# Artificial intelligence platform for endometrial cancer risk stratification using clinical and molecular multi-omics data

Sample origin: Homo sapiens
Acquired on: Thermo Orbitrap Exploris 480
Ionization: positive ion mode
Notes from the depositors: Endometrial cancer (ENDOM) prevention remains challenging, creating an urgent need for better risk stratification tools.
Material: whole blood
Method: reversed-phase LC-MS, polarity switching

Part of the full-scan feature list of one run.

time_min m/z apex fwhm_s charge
1.39 71.029 1.6e7 5 -
1.39 79.018 1.1e7 11 -
1.40 210.050 1.3e7 12 1
1.40 82.537 8.4e6 10 -
1.44 71.029 1.5e7 2 -
1.44 104.992 1.4e7 2 -
1.46 82.537 1.0e7 3 -
1.48 120.081 1.5e7 14 -
1.48 79.018 1.3e7 4 -
1.48 262.982 7.1e6 29 -
1.49 104.107 1.9e7 49 -
1.50 247.004 7.1e6 25 -
1.51 71.029 1.9e7 4 -
1.52 79.018 1.3e7 22 -
1.55 82.537 1.1e7 11 -
1.56 142.035 3.7e7 58 1
1.56 98.975 1.9e7 15 -
1.56 71.029 1.8e7 8 1
1.56 124.024 1.3e7 59 1
1.61 315.080 1.8e7 36 1
1.61 153.066 7.1e6 3 1
1.62 123.055 9.4e6 3 1
1.64 114.066 1.0e7 26 -
1.69 71.029 1.2e7 4 -
1.69 101.008 9.9e6 7 -
1.70 120.081 7.9e7 6 1
1.72 210.050 2.7e7 5 1
1.72 156.077 1.5e7 36 1
1.72 266.088 7.8e6 6 1
1.73 120.081 1.6e8 3 1
1.73 166.086 1.3e8 5 1
1.73 188.068 3.6e7 5 1
1.73 175.119 1.8e7 40 1
1.73 264.055 1.5e7 6 1
1.73 248.077 1.5e7 6 1
1.73 103.054 1.3e7 5 1
1.73 119.019 1.3e7 72 1
1.73 226.024 7.1e6 6 1
1.73 369.112 7.0e6 4 1
1.80 161.066 1.9e7 50 -
1.84 293.098 7.1e6 45 -
1.88 98.975 2.7e7 21 -
1.92 79.018 9.1e6 7 -
1.95 98.975 2.6e7 4 1
1.98 100.076 2.3e7 13 1
2.12 98.975 2.6e7 9 -
2.26 79.018 8.1e6 7 -
2.27 98.975 2.9e7 5 -
2.38 79.018 7.1e6 3 -
2.40 124.024 7.5e6 60 -
2.41 98.975 2.7e7 7 -
2.44 116.986 8.0e6 119 -
2.46 79.018 7.2e6 3 -
2.62 98.975 2.6e7 6 -
2.62 79.018 7.5e6 13 -
3.21 79.018 7.1e6 22 -
3.24 98.975 1.9e7 5 -
3.24 346.009 7.2e6 251 -
3.29 79.018 7.7e6 3 -
3.34 98.975 1.7e7 8 -
3.35 79.018 1.0e7 6 -
3.43 79.018 1.1e7 8 -
3.47 170.060 1.9e7 5 1
3.47 249.061 1.1e7 11 1
3.47 130.159 6.9e6 4 1
3.48 188.070 6.3e8 5 1
3.48 205.097 1.4e8 5 1
3.48 227.079 8.1e7 5 1
3.48 146.060 6.0e7 5 1
3.48 144.081 1.6e7 5 1
3.48 159.092 1.4e7 5 1
3.48 447.134 1.3e7 5 1
3.48 118.065 1.0e7 5 1
3.48 303.065 8.5e6 12 1
3.48 132.081 7.0e6 5 1
3.50 207.110 1.4e7 4 1
3.50 185.129 1.1e7 4 1
3.50 181.072 8.2e6 3 1
3.53 155.974 1.1e7 124 1
3.54 98.975 1.7e7 10 -
3.56 195.113 1.0e7 5 1
3.58 246.170 1.8e7 5 1
3.63 98.975 1.6e7 8 -
3.68 175.034 1.0e7 17 1
3.72 181.072 1.2e7 4 1
3.74 102.128 7.1e6 3 -
3.77 247.144 1.8e7 3 1
3.77 269.126 1.4e7 4 1
3.86 362.151 2.6e7 3 1
3.87 102.128 7.4e6 7 -
3.94 197.128 7.7e6 3 1
4.00 432.280 9.5e6 4 1
4.02 102.128 9.5e6 9 -
4.03 195.088 2.9e7 4 1
4.03 287.100 1.6e7 5 1
4.03 265.119 1.4e7 5 1
4.06 98.975 1.2e7 13 -
4.06 102.128 1.0e7 3 -
4.07 476.306 1.4e7 3 1
4.14 520.333 1.8e7 3 1
4.19 564.359 2.1e7 3 1
4.25 608.385 1.9e7 3 1
4.29 98.975 1.1e7 12 -
4.30 652.411 1.4e7 3 1
4.32 260.186 1.3e7 4 1
4.33 140.002 1.7e7 129 -
4.33 158.012 8.4e6 120 -
4.35 696.437 9.4e6 3 1
4.43 98.975 9.4e6 5 -
4.48 98.975 9.6e6 3 -
4.54 275.049 8.5e6 5 1
4.54 249.095 8.3e6 4 1
4.61 102.128 1.7e7 34 -
4.64 304.212 6.9e6 3 1
4.73 102.128 2.0e7 7 -
4.98 286.202 4.5e7 4 1
5.00 102.128 2.5e7 17 -
5.00 118.123 1.7e7 50 -
5.00 301.118 1.2e7 5 1
5.02 601.265 1.5e7 5 1
5.08 239.091 1.2e8 3 1
5.08 279.084 4.1e7 3 1
5.08 102.128 2.8e7 9 -
5.08 179.070 1.0e7 3 1
5.08 193.086 9.0e6 3 1
5.08 88.112 7.1e6 9 -
5.16 301.118 1.4e7 6 1
5.19 232.986 1.0e7 11 1
5.22 367.140 2.2e7 3 1
5.22 116.107 8.3e6 28 -
5.28 102.128 3.1e7 9 -
5.36 118.123 2.2e7 20 -
5.37 116.107 9.4e6 9 -
5.41 171.149 1.5e7 3 1
5.41 367.140 1.0e7 4 1
5.43 88.112 8.0e6 18 -
5.44 310.201 1.2e7 5 1
5.50 116.107 9.6e6 8 -
5.52 288.217 3.5e7 4 1
5.53 102.128 3.6e7 11 -
5.53 118.123 2.3e7 11 -
5.53 88.112 9.0e6 7 -
5.59 116.107 1.0e7 7 -
5.59 88.112 9.4e6 4 -
5.63 118.123 2.5e7 5 -
5.63 74.060 7.3e6 5 -
5.66 88.112 9.9e6 5 -
5.71 363.217 2.4e7 4 1
5.73 246.243 2.3e7 4 1
5.73 299.139 1.4e7 13 1
5.75 331.205 2.0e7 5 1
5.75 88.112 1.1e7 5 -
5.83 102.128 4.3e7 18 -
5.83 118.123 2.7e7 12 -
5.83 132.138 2.3e7 58 -
5.89 88.112 1.1e7 5 -
5.92 102.128 4.8e7 5 -
5.94 88.112 1.2e7 11 -
5.94 74.060 8.4e6 16 -
5.97 314.233 3.2e7 4 1
5.97 118.123 3.0e7 9 -
5.97 116.107 1.3e7 25 -
5.99 102.128 4.8e7 4 -
5.99 132.138 2.6e7 9 -
6.02 102.128 4.8e7 3 -
6.07 116.107 1.4e7 3 -
6.07 299.139 1.3e7 13 1
6.09 118.123 3.3e7 9 -
6.09 238.178 1.1e7 4 1
6.10 262.238 1.1e7 4 1
6.11 102.128 5.1e7 7 -
6.12 314.233 1.1e7 4 1
6.12 599.250 7.8e6 5 1
6.18 118.123 3.3e7 3 -
6.24 585.270 2.4e7 4 1
6.25 102.128 5.5e7 3 -
6.26 328.248 9.4e6 4 1
6.32 316.248 5.8e7 3 1
6.33 88.112 1.5e7 16 -
6.34 274.274 1.1e8 4 1
6.34 118.123 4.3e7 11 -
6.34 116.107 1.7e7 23 -
6.34 74.060 1.1e7 19 -
6.35 226.180 7.2e7 3 1
6.35 266.173 5.1e7 4 1
6.35 198.185 1.0e7 3 1
6.35 244.191 1.0e7 3 1
6.35 777.693 9.0e6 5 1
6.35 180.175 8.1e6 4 1
6.35 86.097 7.2e6 2 -
6.37 277.189 4.2e7 4 1
6.37 255.207 4.1e7 4 1
6.37 228.196 7.9e6 4 1
6.38 74.060 1.2e7 3 -
6.39 102.128 6.7e7 9 -
6.42 230.248 3.8e7 5 1
6.42 74.060 1.0e7 3 -
6.48 288.290 6.7e7 4 1
6.49 118.123 4.3e7 10 -
6.49 132.138 3.6e7 31 -
6.49 74.060 1.1e7 6 -
6.49 86.096 7.2e6 3 -
6.50 102.128 6.7e7 7 -
6.57 250.178 1.1e7 4 1
6.57 228.196 8.5e6 4 1
6.59 414.300 3.2e7 5 1
6.59 472.303 1.3e7 3 1
6.60 285.071 1.4e7 5 1
6.60 263.089 9.4e6 5 1
6.61 102.128 7.7e7 7 -
6.61 181.086 7.6e7 5 1
6.61 223.096 1.7e7 5 1
6.61 158.154 1.4e7 5 -
6.63 288.290 8.5e7 4 1
6.63 132.138 4.1e7 7 -
6.63 342.264 1.7e7 5 1
6.63 74.060 1.3e7 9 -
6.63 86.096 7.9e6 8 -
6.68 86.096 8.0e6 4 -
6.69 102.128 7.6e7 5 -
6.69 633.255 8.4e6 5 1
6.71 601.265 3.1e7 4 1
6.71 299.139 2.1e7 5 1
6.71 623.247 8.4e6 5 1
6.72 118.123 5.0e7 11 -
6.74 102.128 8.1e7 5 -
6.74 116.107 2.0e7 17 -
6.75 304.300 8.9e6 5 1
6.76 412.284 2.4e7 4 1
6.76 488.298 1.7e7 3 1
6.76 430.295 1.3e7 5 1
6.76 478.197 7.2e6 9 -
6.77 376.259 9.5e7 3 1
6.77 477.380 2.3e7 3 1
6.77 398.241 1.6e7 3 1
6.77 434.312 1.2e7 3 1
6.77 393.286 1.2e7 3 1
6.77 463.364 8.4e6 3 1
6.77 649.250 7.3e6 6 1
6.80 290.269 1.1e8 4 1
6.81 116.107 2.1e7 5 -
6.82 86.097 8.4e6 8 -
6.82 448.306 7.1e6 4 1
6.85 286.144 1.2e7 8 1
6.88 102.128 8.5e7 5 -
6.88 86.097 8.5e6 3 -
6.89 512.334 4.1e7 6 1
6.89 302.305 2.6e7 5 1
6.89 534.316 1.1e7 6 1
6.90 304.285 1.0e7 5 1
6.91 368.279 2.1e7 4 1
6.92 86.097 9.1e6 6 -
6.94 74.060 1.4e7 6 -
6.95 102.128 9.1e7 5 -
6.95 118.123 5.6e7 4 -
6.95 132.138 4.9e7 23 -
6.96 547.218 8.1e6 9 1
6.97 258.279 8.6e6 4 1
7.00 118.123 5.5e7 3 -
7.00 344.279 2.0e7 4 1
7.03 316.321 1.5e7 5 1
7.08 102.128 9.2e7 5 -
7.08 583.255 3.1e7 5 1
7.09 116.107 2.2e7 18 -
7.10 415.211 3.3e7 3 1
7.10 473.264 2.2e7 4 1
7.10 437.193 2.1e7 3 1
7.10 453.167 1.7e7 3 1
7.10 86.097 1.0e7 7 -
7.13 118.123 6.2e7 8 1
7.14 304.285 1.4e7 5 1
7.17 86.097 9.8e6 5 -
7.19 132.138 5.6e7 11 -
7.19 74.060 1.6e7 5 -
7.21 358.295 8.1e6 4 1
7.24 74.060 1.5e7 3 -
7.28 414.300 1.5e8 4 1
7.28 472.303 8.0e7 4 1
7.28 118.123 6.6e7 13 -
7.28 432.310 3.3e7 4 1
7.28 494.285 1.7e7 4 1
7.28 339.268 1.1e7 4 1
7.30 370.295 4.4e7 4 1
7.30 86.097 1.1e7 10 -
7.33 102.128 1.1e8 15 -
7.33 209.117 2.3e7 4 1
7.33 74.060 1.6e7 7 -
7.33 251.128 7.8e6 4 1
7.34 132.138 6.1e7 11 -
7.40 102.128 1.2e8 4 1
7.40 118.122 7.1e7 5 1
7.40 88.112 2.8e7 65 -
7.42 540.365 1.2e7 5 1
7.44 396.310 8.3e6 4 1
7.45 414.300 2.9e7 4 1
7.45 74.060 1.7e7 9 -
7.45 432.310 7.2e6 4 1
7.46 464.282 2.4e7 5 1
7.46 472.303 1.3e7 5 1
7.50 132.138 6.6e7 6 -
7.50 318.300 3.7e7 4 1
7.57 86.096 1.3e7 15 -
7.61 132.138 6.7e7 8 -
7.63 74.060 1.9e7 8 -
7.65 372.311 1.1e7 4 1
7.69 88.112 3.2e7 17 -
7.70 132.138 7.0e7 3 -
7.70 74.060 1.8e7 2 -
7.74 132.138 7.3e7 3 -
7.74 88.112 3.1e7 5 -
7.75 102.128 1.4e8 21 -
7.75 74.060 1.8e7 4 -
7.75 262.253 1.5e7 3 1
7.75 86.097 1.4e7 12 -
7.75 378.240 1.3e7 5 1
7.80 102.128 1.5e8 3 -
7.83 398.326 1.9e7 5 1
7.84 542.324 8.9e7 4 1
7.84 564.306 2.4e7 4 1
7.84 468.308 2.1e7 4 1
7.84 74.060 2.1e7 5 -
7.85 102.128 1.6e8 5 -
7.85 118.122 9.1e7 25 -
7.85 116.107 3.5e7 56 -
7.89 518.324 8.0e7 7 1
7.89 540.306 2.2e7 6 1
7.89 149.023 9.6e6 5 1
7.89 683.473 7.8e6 4 2
7.91 74.060 2.0e7 6 -
7.91 661.460 9.5e6 4 2
7.93 431.315 2.7e7 4 1
7.93 448.342 9.5e6 4 1
7.93 639.447 9.4e6 5 2
7.94 86.097 1.7e7 12 -
7.95 468.308 1.9e8 3 1
7.95 102.128 1.6e8 5 1
7.95 118.123 9.3e7 7 -
7.95 490.290 4.0e7 4 1
7.95 617.434 9.1e6 4 2
7.96 424.342 1.1e8 4 1
7.96 74.060 2.0e7 7 -
7.97 595.421 1.2e7 4 2
8.00 573.408 1.0e7 4 2
8.02 551.395 1.2e7 3 2
8.04 74.060 2.1e7 5 -
8.04 529.382 1.0e7 4 2
8.06 516.306 3.7e7 5 1
8.06 86.097 1.7e7 3 -
8.07 494.324 2.7e8 5 1
8.07 132.138 9.0e7 24 -
8.07 88.112 3.9e7 19 -
8.07 507.369 1.2e7 4 2
8.08 568.339 4.2e8 4 1
8.08 102.128 1.7e8 6 -
8.08 590.321 4.7e7 3 1
8.08 1061.656 1.5e7 4 1
8.08 1111.672 9.1e6 3 1
8.08 1135.672 7.5e6 3 1
8.09 485.356 9.3e6 4 2
8.12 520.339 6.8e8 3 1
8.12 184.073 6.1e7 4 1
8.12 542.321 5.8e7 3 1
8.12 1013.656 2.0e7 3 1
8.12 86.097 1.8e7 10 -
8.12 463.343 9.3e6 4 2
8.12 908.651 7.2e6 4 1
8.13 1039.671 4.2e7 3 1
8.13 512.335 3.3e7 4 1
8.13 482.324 1.4e7 4 1
8.15 1037.656 1.1e7 3 1
8.15 864.625 1.0e7 4 1
8.16 544.339 1.2e9 3 1
8.16 1087.672 1.1e8 3 1
8.16 526.293 7.1e7 4 1
8.16 566.321 5.7e7 4 1
8.16 602.392 8.0e6 3 1
8.16 661.455 7.8e6 3 1
8.17 102.128 1.7e8 11 -
8.17 74.060 2.3e7 12 -
8.17 820.598 1.5e7 3 1
8.17 526.329 1.1e7 3 1
8.18 88.112 4.2e7 5 -
8.19 1063.672 7.1e7 5 1
8.21 776.572 1.9e7 3 1
8.21 558.295 8.7e6 5 1
8.22 520.339 2.4e9 5 1
8.22 1039.672 5.0e8 3 1
8.22 542.321 6.7e7 7 1
8.22 502.329 2.5e7 5 1
8.22 115.520 2.0e7 3 -
8.22 115.631 1.2e7 3 -
8.22 651.471 7.2e6 6 1
8.22 1061.655 7.2e6 5 1
8.23 637.455 1.3e7 5 1
8.23 483.248 7.3e6 9 1
8.24 1001.656 2.9e7 3 1
8.24 732.546 2.8e7 3 1
8.24 102.091 1.4e7 110 -
8.25 502.293 6.8e7 4 1
8.25 482.324 6.8e7 4 1
